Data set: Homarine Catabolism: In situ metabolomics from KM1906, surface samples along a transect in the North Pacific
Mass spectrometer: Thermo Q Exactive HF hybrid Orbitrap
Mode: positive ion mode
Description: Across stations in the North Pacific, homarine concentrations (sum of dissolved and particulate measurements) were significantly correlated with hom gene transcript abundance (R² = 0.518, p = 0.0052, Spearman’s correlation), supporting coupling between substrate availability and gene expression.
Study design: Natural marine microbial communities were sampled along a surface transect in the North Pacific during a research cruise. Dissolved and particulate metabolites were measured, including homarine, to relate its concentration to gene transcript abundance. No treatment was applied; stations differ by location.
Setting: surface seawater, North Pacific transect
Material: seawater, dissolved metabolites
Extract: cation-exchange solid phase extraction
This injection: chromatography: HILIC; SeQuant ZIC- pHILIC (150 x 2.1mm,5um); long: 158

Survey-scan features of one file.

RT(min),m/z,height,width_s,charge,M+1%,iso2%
4.62,97.051,2.9e4,30,-,-,-
4.62,183.169,2.8e4,48,-,-,-
4.62,66.035,2.8e4,162,-,-,-
4.62,218.073,2.5e4,45,-,-,-
4.62,122.060,2.0e4,10,-,-,-
4.62,382.131,1.7e4,83,-,-,-
4.62,235.108,1.6e4,7,-,-,-
4.64,273.090,8.3e4,33,-,-,-
4.64,369.136,7.6e4,20,-,-,-
4.64,69.046,4.3e4,17,-,-,-
4.64,110.072,3.9e4,9,-,-,-
4.64,123.056,3.8e4,8,-,-,-
4.64,120.056,3.4e4,17,-,-,-
4.64,84.058,3.0e4,34,-,-,-
4.64,70.041,2.3e4,17,-,-,-
4.64,120.081,2.3e4,20,-,-,-
4.64,493.328,2.3e4,20,-,-,-
4.64,186.186,2.1e4,59,-,-,-
4.64,150.128,1.9e4,17,-,-,-
4.64,73.040,1.6e4,20,-,-,-
4.64,153.077,1.5e4,8,-,-,-
4.64,126.067,1.5e4,8,-,-,-
4.65,141.114,5.9e4,10,-,-,-
4.65,140.071,3.8e4,25,-,-,-
4.65,91.051,2.2e4,92,-,-,-
4.65,552.872,1.9e4,23,-,-,-
4.65,99.081,1.9e4,11,-,-,-
4.65,391.961,1.6e4,11,-,-,-
4.65,134.097,1.6e4,6,-,-,-
4.65,226.211,1.5e4,31,-,-,-
4.67,225.135,2.8e4,90,-,-,-
4.67,106.066,2.7e4,32,-,-,-
4.67,150.055,2.4e4,39,-,-,-
4.67,438.380,2.0e4,127,-,-,-
4.67,384.146,1.9e4,24,-,-,-
4.67,142.004,1.7e4,11,-,-,-
4.67,350.327,1.6e4,34,-,-,-
4.68,230.085,2.7e4,45,-,-,-
4.68,134.118,2.7e4,29,-,-,-
4.68,246.134,2.6e4,41,-,-,-
4.68,183.150,2.3e4,31,-,-,-
4.68,173.129,1.9e4,65,-,-,-
4.70,340.268,6.4e4,169,-,-,-
4.70,460.270,2.3e4,64,-,-,-
4.70,288.014,2.0e4,37,-,-,-
4.70,356.280,1.8e4,20,-,-,-
4.70,397.167,1.7e4,5,-,-,-
4.70,108.045,1.5e4,18,-,-,-
4.70,186.009,1.5e4,15,-,-,-
4.70,112.113,1.5e4,30,-,-,-
4.72,356.990,2.0e4,45,-,-,-
4.72,136.076,1.7e4,13,-,-,-
4.72,160.023,1.6e4,16,-,-,-
4.72,115.087,1.6e4,11,-,-,-
4.72,437.346,1.6e4,16,-,-,-
4.72,278.212,1.6e4,28,-,-,-
4.73,130.109,2.4e4,18,-,-,-
4.73,366.373,1.7e4,18,-,-,-
4.73,188.948,1.6e4,6,-,-,-
4.75,73.077,3.7e4,121,-,-,-
4.75,123.117,2.4e4,45,-,-,-
4.75,134.064,2.0e4,24,-,-,-
4.75,82.066,1.6e4,9,-,-,-
4.76,110.061,2.2e4,52,-,-,-
4.76,197.129,1.8e4,11,-,-,-
4.78,227.312,2.3e4,45,-,-,-
4.78,167.082,1.7e4,10,-,-,-
4.78,210.029,1.7e4,20,-,-,-
4.78,88.096,1.6e4,30,-,-,-
4.78,101.080,1.5e4,6,-,-,-
4.79,98.049,2.3e4,27,-,-,-
4.79,258.170,2.0e4,35,-,-,-
4.79,159.158,1.7e4,19,-,-,-
4.79,193.095,1.6e4,15,-,-,-
4.79,367.333,1.5e4,12,-,-,-
4.81,91.030,6.6e4,403,-,-,-
4.81,97.042,4.0e4,20,-,-,-
4.81,147.055,2.0e4,38,-,-,-
4.81,209.154,2.0e4,32,-,-,-
4.81,482.406,1.5e4,6,-,-,-
4.82,141.047,8.1e4,31,-,-,-
4.82,178.123,2.4e4,86,-,-,-
4.82,179.064,1.9e4,21,-,-,-
4.82,136.112,1.7e4,6,-,-,-
4.82,113.079,1.6e4,15,-,-,-
4.84,311.149,1.9e4,23,-,-,-
4.84,99.100,1.7e4,6,-,-,-
4.84,359.205,1.6e4,33,-,-,-
4.84,401.888,1.6e4,15,-,-,-
4.84,166.087,1.6e4,16,-,-,-
4.85,199.054,1.9e4,41,-,-,-
4.85,60.058,1.8e4,34,-,-,-
4.87,273.976,2.8e4,33,-,-,-
4.87,208.118,2.8e4,13,-,-,-
4.87,183.186,2.3e4,36,-,-,-
4.87,343.155,2.2e4,111,-,-,-
4.87,262.238,2.1e4,26,-,-,-
4.87,117.139,2.0e4,37,-,-,-
4.87,399.891,1.7e4,10,-,-,-
4.87,234.134,1.7e4,36,-,-,-
4.87,316.285,1.7e4,25,-,-,-
4.87,84.045,1.6e4,19,-,-,-
4.87,185.154,1.5e4,7,-,-,-
4.89,302.306,1.7e4,25,-,-,-
4.90,709.517,2.3e4,18,-,-,-
4.90,169.123,2.1e4,19,-,-,-
4.90,145.040,1.9e4,21,-,-,-
4.90,129.139,1.8e4,46,-,-,-
4.90,132.122,1.7e4,33,-,-,-
4.92,141.114,8.3e4,13,-,-,-
4.92,200.128,2.2e4,82,-,-,-
4.92,203.045,2.1e4,39,-,-,-
4.92,123.041,1.8e4,10,-,-,-
4.92,192.123,1.5e4,38,-,-,-
4.93,432.239,1.7e4,55,-,-,-
4.93,187.108,1.6e4,25,-,-,-
4.95,339.089,2.3e4,103,-,-,-
4.95,191.128,1.7e4,50,-,-,-
4.96,147.960,1.9e4,9,-,-,-
4.96,197.097,1.6e4,20,-,-,-
4.98,312.041,4.9e4,94,-,-,-
4.98,356.990,1.8e4,27,-,-,-
4.98,172.133,1.6e4,45,-,-,-
4.98,275.278,1.5e4,33,-,-,-
4.99,216.096,2.8e4,8,-,-,-
4.99,101.060,1.8e4,21,-,-,-
4.99,330.264,1.7e4,8,-,-,-
5.01,319.055,5.1e4,21,-,-,-
5.01,306.182,2.0e4,31,-,-,-
5.01,153.091,1.6e4,7,-,-,-
5.02,126.075,2.0e4,26,-,-,-
5.02,115.076,1.6e4,17,-,-,-
5.02,399.892,1.5e4,7,-,-,-
5.04,243.207,2.6e4,54,-,-,-
5.04,251.223,1.8e4,59,-,-,-
5.04,478.866,1.7e4,17,-,-,-
5.04,384.146,1.6e4,13,-,-,-
5.04,197.129,1.6e4,14,-,-,-
5.04,381.385,1.6e4,8,-,-,-
5.04,180.102,1.6e4,17,-,-,-
5.06,128.071,3.1e4,30,-,-,-
5.06,244.119,1.7e4,12,-,-,-
5.07,312.230,4.1e4,33,-,-,-
5.07,399.110,3.2e4,16,-,-,-
5.07,357.099,2.6e4,66,-,-,-
5.09,285.201,5.6e4,20,-,-,-
5.09,165.139,2.1e4,34,-,-,-
5.10,91.124,3.2e4,20,-,-,-
5.10,104.037,1.8e4,36,-,-,-
5.10,355.935,1.8e4,33,-,-,-
5.10,98.061,1.6e4,15,-,-,-
5.10,272.151,1.5e4,18,-,-,-
5.10,304.285,1.5e4,9,-,-,-
5.12,216.021,5.2e4,35,-,-,-
5.12,262.173,4.2e4,17,-,-,-
5.12,427.109,3.0e4,24,-,-,-
5.12,143.082,2.3e4,10,-,-,-
5.12,273.254,2.2e4,133,-,-,-
5.12,485.866,2.1e4,22,-,-,-
5.12,450.185,2.0e4,23,-,-,-
5.12,625.160,2.0e4,19,-,-,-
5.12,117.066,2.0e4,43,-,-,-
5.12,432.128,1.7e4,18,-,-,-
5.12,463.884,1.6e4,9,-,-,-
5.13,100.040,2.2e4,49,-,-,-
5.13,570.843,2.1e4,15,-,-,-
5.13,124.112,2.0e4,9,-,-,-
5.13,327.079,1.6e4,10,-,-,-
5.13,489.011,1.6e4,14,-,-,-
5.15,192.945,8.6e4,54,-,-,-
5.15,404.033,3.0e4,14,-,-,-
5.15,517.106,2.0e4,19,-,-,-
5.18,456.884,2.0e4,18,-,-,-
5.18,200.969,1.8e4,8,-,-,-
5.18,142.004,1.6e4,23,-,-,-
5.19,304.249,1.6e4,38,-,-,-
5.19,166.087,1.6e4,15,-,-,-
5.19,159.158,1.5e4,12,-,-,-
5.21,257.153,8.4e4,32,-,-,-
5.21,149.129,1.9e4,16,-,-,-
5.22,275.278,1.5e4,9,-,-,-
5.24,216.095,3.3e4,32,-,-,-
5.24,262.144,2.9e4,7,-,-,-
5.24,602.084,2.6e4,14,-,-,-
5.24,409.052,2.3e4,16,-,-,-
5.24,378.906,1.9e4,16,-,-,-
5.24,101.080,1.7e4,12,-,-,-
5.24,95.019,1.6e4,10,-,-,-
5.26,385.976,2.5e4,20,-,-,-
5.26,347.150,1.9e4,13,-,-,-
5.27,98.090,3.7e4,8,-,-,-
5.27,493.328,2.1e4,30,-,-,-
5.27,140.011,1.8e4,25,-,-,-
5.27,209.013,1.7e4,22,-,-,-
5.27,181.015,1.7e4,85,-,-,-
5.29,134.118,3.1e4,22,-,-,-
5.29,334.311,1.7e4,26,-,-,-
5.30,302.306,2.1e4,9,-,-,-
5.30,234.134,1.9e4,18,-,-,-
5.30,288.014,1.9e4,26,-,-,-
5.32,239.097,2.4e4,20,-,-,-
5.32,134.064,2.2e4,17,-,-,-
5.32,366.374,1.7e4,12,-,-,-
5.33,105.045,4.2e4,181,-,-,-
5.33,164.137,3.7e4,13,-,-,-
5.33,394.353,2.2e4,7,-,-,-
5.33,356.280,2.1e4,31,-,-,-
5.33,88.096,2.0e4,12,-,-,-
5.33,219.048,1.8e4,6,-,-,-
5.35,93.041,6.0e4,165,-,-,-
5.35,494.030,2.1e4,9,-,-,-
5.35,173.081,1.8e4,10,-,-,-
5.35,60.058,1.8e4,26,-,-,-
5.37,98.985,5.9e4,49,-,-,-
5.37,242.223,2.2e4,16,-,-,-
5.37,438.380,2.1e4,17,-,-,-
5.37,160.023,1.6e4,33,-,-,-
5.38,166.086,2.8e4,7,-,-,-
5.38,140.986,2.1e4,7,-,-,-
5.38,403.916,2.0e4,14,-,-,-
5.40,161.096,6.5e4,326,-,-,-
5.40,536.166,2.7e4,52,-,-,-
5.41,251.991,7.1e4,43,-,-,-
5.41,200.134,2.7e4,16,-,-,-
5.41,160.133,2.4e4,17,-,-,-
5.41,198.149,2.4e4,10,-,-,-
5.41,602.084,2.1e4,8,-,-,-
5.41,209.013,1.9e4,5,-,-,-
5.43,220.134,6.7e4,313,-,-,-
5.43,256.166,4.4e4,42,-,-,-
5.43,199.170,3.2e4,147,-,-,-
5.44,141.114,8.6e4,59,-,-,-
5.44,492.325,7.7e4,53,-,-,-
5.44,148.994,6.6e4,10,-,-,-
5.44,234.186,4.4e4,111,-,-,-
5.44,78.034,3.3e4,9,-,-,-
5.44,244.264,2.9e4,54,-,-,-
5.44,360.181,2.8e4,32,-,-,-
5.46,353.937,5.1e4,37,-,-,-
5.46,208.128,5.1e4,46,-,-,-
5.46,84.058,3.9e4,18,-,-,-
5.46,144.087,3.8e4,6,-,-,-
5.46,213.094,2.6e4,26,-,-,-
5.47,207.018,5.2e4,161,-,-,-
5.47,87.056,2.7e4,21,-,-,-
5.47,91.124,2.5e4,8,-,-,-
5.47,343.155,2.1e4,6,-,-,-
5.49,132.066,6.9e4,14,-,-,-
5.49,332.186,3.5e4,18,-,-,-
5.49,148.112,2.1e4,6,-,-,-
5.49,112.087,1.9e4,7,-,-,-
5.50,133.084,2.7e4,5,-,-,-
5.50,195.123,2.6e4,8,-,-,-
5.50,394.353,1.7e4,5,-,-,-
5.52,223.977,7.8e4,63,-,-,-
5.52,191.111,2.9e4,14,-,-,-
5.52,230.085,2.9e4,12,-,-,-
5.52,340.349,2.6e4,34,-,-,-
5.52,77.039,2.6e4,44,-,-,-
5.52,284.295,2.5e4,18,-,-,-
5.52,198.128,2.3e4,11,-,-,-
5.53,240.143,7.2e4,58,-,-,-
5.53,172.097,4.6e4,33,-,-,-
5.53,355.369,4.4e4,18,-,-,-
5.53,123.941,3.3e4,29,-,-,-
5.53,123.056,2.9e4,12,-,-,-
5.53,140.986,2.8e4,7,-,-,-
5.55,141.162,4.0e4,7,-,-,-
5.55,195.088,3.5e4,95,-,-,-
5.55,288.290,3.4e4,51,-,-,-
5.55,288.014,3.1e4,7,-,-,-
5.56,256.264,7.0e4,41,-,-,-
5.56,277.922,6.3e4,52,-,-,-
5.56,134.090,5.2e4,16,-,-,-
5.59,178.079,5.9e4,10,-,-,-
5.59,140.640,5.6e4,35,-,-,-
5.59,73.066,2.0e4,5,-,-,-
5.61,98.057,6.7e4,15,-,-,-
5.61,362.900,3.7e4,18,-,-,-
5.61,139.050,3.4e4,13,-,-,-
5.61,113.079,2.8e4,5,-,-,-
5.62,193.134,3.1e4,53,-,-,-
5.62,225.030,3.0e4,16,-,-,-
5.62,251.985,2.6e4,29,-,-,-
5.62,100.040,2.3e4,4,-,-,-
5.64,135.097,7.9e4,16,-,-,-
5.64,336.327,6.5e4,43,-,-,-
5.64,300.998,5.6e4,28,-,-,-
5.64,392.288,4.5e4,57,-,-,-
5.64,248.164,3.7e4,43,-,-,-
5.64,84.058,3.4e4,4,-,-,-
5.64,198.128,3.0e4,4,-,-,-
5.65,151.092,3.6e4,37,-,-,-
5.67,84.057,4.2e4,22,-,-,-
5.67,216.066,4.0e4,6,-,-,-
5.67,96.077,4.0e4,34,-,-,-
5.67,158.137,3.2e4,31,-,-,-
5.67,60.058,2.1e4,11,-,-,-
5.68,141.510,5.2e4,28,-,-,-
5.68,66.035,3.0e4,30,-,-,-
5.68,156.102,3.0e4,6,-,-,-
5.68,123.835,2.6e4,18,-,-,-
5.70,128.071,5.5e4,13,-,-,-
5.70,78.035,4.5e4,20,-,-,-
5.72,162.055,4.8e4,40,-,-,-
5.72,262.173,4.2e4,5,-,-,-
5.72,289.249,2.8e4,11,-,-,-
5.72,120.067,2.6e4,19,-,-,-
5.73,189.066,7.6e4,15,-,-,-
5.73,125.091,6.0e4,88,-,-,-
5.73,112.096,5.3e4,75,-,-,-
5.73,227.316,4.8e4,39,-,-,-
5.73,312.230,4.1e4,19,-,-,-
5.73,427.109,3.3e4,16,-,-,-
5.73,198.128,3.2e4,18,-,-,-
5.73,332.186,2.6e4,5,-,-,-
5.75,139.988,5.5e4,157,-,-,-
5.75,399.110,4.1e4,14,-,-,-
5.75,203.045,3.0e4,15,-,-,-
5.75,265.178,2.5e4,6,-,-,-
5.75,188.129,2.1e4,78,-,-,-
5.76,436.343,5.2e4,51,-,-,-
5.76,708.513,4.1e4,39,-,-,-
5.76,324.218,4.1e4,28,-,-,-
5.76,193.002,3.9e4,229,-,-,-
5.76,117.111,3.5e4,6,-,-,-
5.76,288.290,3.2e4,73,-,-,-
5.76,202.181,3.0e4,21,-,-,-
5.76,113.079,2.7e4,21,-,-,-
5.78,226.160,7.4e4,18,-,-,-
5.78,358.202,6.8e4,32,-,-,-
5.78,290.269,6.5e4,109,-,-,-
5.78,180.096,6.5e4,29,-,-,-
5.78,200.134,4.5e4,15,-,-,-
5.78,106.053,3.7e4,32,-,-,-
5.78,140.144,3.6e4,20,-,-,-
5.78,185.165,3.5e4,49,-,-,-
5.78,244.264,3.5e4,54,-,-,-
5.78,183.169,3.0e4,22,-,-,-
5.78,536.167,3.0e4,9,-,-,-
5.78,680.482,2.9e4,33,-,-,-
5.79,367.095,4.6e4,57,-,-,-
5.79,141.510,4.5e4,7,-,-,-
5.79,105.044,3.8e4,7,-,-,-
5.79,99.092,3.4e4,21,-,-,-
5.79,213.160,2.5e4,8,-,-,-
5.81,313.997,5.2e4,58,-,-,-
5.81,230.045,2.8e4,25,-,-,-
5.81,388.212,2.8e4,31,-,-,-
5.81,151.097,2.4e4,22,-,-,-
5.81,278.212,2.2e4,27,-,-,-
5.82,420.333,5.0e4,69,-,-,-
5.84,96.056,7.0e4,10,-,-,-
5.84,319.055,6.2e4,21,-,-,-
5.84,107.061,5.5e4,7,-,-,-
5.84,144.081,5.0e4,19,-,-,-
5.84,68.050,2.9e4,8,-,-,-
5.84,199.054,2.7e4,20,-,-,-
5.84,360.181,2.7e4,57,-,-,-
5.84,144.087,2.6e4,9,-,-,-
5.85,97.040,8.2e4,23,-,-,-
5.85,120.056,8.1e4,6,-,-,-
5.85,312.041,5.6e4,200,-,-,-
5.85,260.151,4.4e4,16,-,-,-
5.85,102.067,4.1e4,27,-,-,-
5.85,286.213,3.9e4,40,-,-,-
5.85,123.056,3.5e4,23,-,-,-
5.85,164.137,3.3e4,28,-,-,-
5.85,126.066,2.8e4,38,-,-,-
5.85,106.066,2.5e4,11,-,-,-
5.85,117.139,2.0e4,11,-,-,-
5.85,132.066,2.0e4,7,-,-,-
5.87,369.135,5.9e4,36,-,-,-
5.87,182.109,5.8e4,21,-,-,-
5.87,229.073,3.9e4,44,-,-,-
5.87,226.054,3.5e4,21,-,-,-
5.87,384.359,3.2e4,65,-,-,-
5.87,314.147,2.6e4,5,-,-,-
5.87,114.105,2.5e4,24,-,-,-
5.89,127.051,7.6e4,24,-,-,-
5.89,133.084,4.8e4,23,-,-,-
5.89,171.138,3.2e4,76,-,-,-
5.89,108.045,3.1e4,11,-,-,-
5.89,84.081,2.7e4,19,-,-,-
5.89,284.295,2.5e4,8,-,-,-
5.89,63.064,2.1e4,7,-,-,-
5.89,288.254,2.0e4,24,-,-,-
5.89,149.118,2.0e4,7,-,-,-
5.90,335.979,4.3e4,35,-,-,-
5.90,318.028,3.7e4,58,-,-,-
5.90,122.097,3.6e4,60,-,-,-
5.90,354.100,3.4e4,23,-,-,-
5.90,165.139,2.5e4,26,-,-,-
5.90,191.164,2.1e4,7,-,-,-
5.92,98.091,6.7e4,5,-,-,-
5.92,82.053,4.8e4,204,-,-,-
5.92,67.042,3.6e4,48,-,-,-
5.92,339.089,2.5e4,17,-,-,-
5.92,136.102,2.4e4,6,-,-,-
5.92,398.375,2.4e4,19,-,-,-
